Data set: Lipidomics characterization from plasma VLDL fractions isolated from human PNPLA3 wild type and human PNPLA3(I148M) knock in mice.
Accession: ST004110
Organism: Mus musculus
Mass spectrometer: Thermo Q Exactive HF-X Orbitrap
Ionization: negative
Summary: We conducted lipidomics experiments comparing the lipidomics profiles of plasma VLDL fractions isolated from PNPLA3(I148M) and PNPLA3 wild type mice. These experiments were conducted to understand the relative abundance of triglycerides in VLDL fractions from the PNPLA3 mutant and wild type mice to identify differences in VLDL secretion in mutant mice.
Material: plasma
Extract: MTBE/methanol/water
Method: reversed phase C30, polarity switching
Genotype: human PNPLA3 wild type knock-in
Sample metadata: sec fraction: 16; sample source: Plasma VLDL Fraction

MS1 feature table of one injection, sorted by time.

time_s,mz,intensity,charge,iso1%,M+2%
1229,552.5452,8.3e4,-,-,-
1229,301.5268,6.4e4,-,-,-
1230,371.9015,1.4e5,-,-,-
1230,264.9343,1.0e5,-,-,-
1230,273.1205,9.3e4,-,-,-
1230,248.8285,1.1e5,-,-,-
1230,522.9109,1.0e5,-,-,-
1230,262.9895,1.0e5,-,-,-
1230,219.0984,9.3e4,-,-,-
1230,285.9675,8.5e4,-,-,-
1230,442.8944,7.8e4,-,-,-
1231,586.8381,1.2e5,-,-,-
1231,472.9361,1.2e5,-,-,-
1231,492.8563,1.0e5,-,-,-
1231,427.1565,8.0e4,-,-,-
1231,269.1400,6.9e4,-,-,-
1232,995.8804,1.2e5,-,-,-
1232,247.7958,1.2e5,-,-,-
1232,695.6561,1.1e5,-,-,-
1232,304.1265,8.6e4,-,-,-
1233,456.8984,1.0e5,-,-,-
1233,470.9126,7.7e4,-,-,-
1234,514.8940,1.1e5,-,-,-
1234,331.1126,8.7e4,-,-,-
1235,266.9104,9.8e4,-,-,-
1235,486.9518,7.1e4,-,-,-
1236,253.0891,9.6e4,-,-,-
1236,208.0493,6.9e4,-,-,-
1236,566.5605,6.4e4,-,-,-
1236,421.1095,5.4e4,-,-,-
1237,386.1299,1.0e5,-,-,-
1237,713.6207,6.3e4,-,-,-
1238,604.8516,1.1e5,-,-,-
1238,584.9063,1.0e5,-,-,-
1238,798.6079,9.1e4,-,-,-
1238,249.2139,1.0e5,-,-,-
1239,574.8848,1.0e5,-,-,-
1239,411.3849,7.2e4,-,-,-
1240,230.0412,8.4e4,-,-,-
1240,622.8611,8.2e4,-,-,-
1240,362.9415,7.6e4,-,-,-
1241,329.1585,1.5e5,-,-,-
1241,608.8455,8.0e4,-,-,-
1241,472.9112,6.6e4,-,-,-
1242,494.8528,9.4e4,-,-,-
1242,229.1078,8.7e4,-,-,-
1242,490.8586,7.3e4,-,-,-
1242,301.0765,6.9e4,-,-,-
1243,224.8113,1.4e5,-,-,-
1243,250.1590,1.2e5,-,-,-
1243,854.9610,1.1e5,-,-,-
1244,221.1542,9.1e4,-,-,-
1244,245.9889,7.9e4,-,-,-
1244,385.1345,7.6e4,-,-,-
1244,586.8382,8.7e4,-,-,-
1245,731.6228,1.1e5,-,-,-
1245,231.0485,7.9e4,-,-,-
1245,544.9669,6.4e4,-,-,-
1246,397.3689,9.8e4,-,-,-
1246,356.9010,7.4e4,-,-,-
1247,238.0079,9.1e4,-,-,-
1247,536.8850,7.5e4,-,-,-
1247,334.0269,6.5e4,-,-,-
1248,701.5852,1.3e5,-,-,-
1249,262.0751,1.9e5,-,-,-
1249,258.9163,1.4e5,-,-,-
1249,384.0836,1.2e5,-,-,-
1249,456.8983,1.1e5,-,-,-
1249,213.0990,9.6e4,-,-,-
1249,696.6585,9.5e4,-,-,-
1249,548.8830,7.7e4,-,-,-
1249,505.9035,7.5e4,-,-,-
1250,542.4855,9.4e4,-,-,-
1250,472.9125,9.2e4,-,-,-
1250,300.9760,8.5e4,-,-,-
1250,276.1037,8.5e4,-,-,-
1250,262.1237,8.4e4,-,-,-
1250,239.1293,7.6e4,-,-,-
1250,227.1150,7.4e4,-,-,-
1250,480.9608,7.1e4,-,-,-
1251,224.8107,1.7e5,-,-,-
1251,204.9700,1.0e5,-,-,-
1251,362.9416,9.7e4,-,-,-
1251,724.8738,8.4e4,-,-,-
1251,248.9322,8.0e4,-,-,-
1251,208.0494,5.9e4,-,-,-
1251,506.8971,2.1e5,-,-,-
1251,249.0099,1.8e5,-,-,-
1251,292.0904,1.2e5,-,-,-
1251,625.5769,1.2e5,-,-,-
1251,556.8719,1.1e5,-,-,-
1251,522.9112,1.1e5,-,-,-
1251,486.9521,1.0e5,-,-,-
1251,396.8917,9.2e4,-,-,-
1251,566.5608,9.2e4,-,-,-
1251,506.8725,9.1e4,-,-,-
1251,535.9356,8.8e4,-,-,-
1251,346.9976,8.7e4,-,-,-
1251,331.1128,8.4e4,-,-,-
1251,321.9441,5.6e4,-,-,-
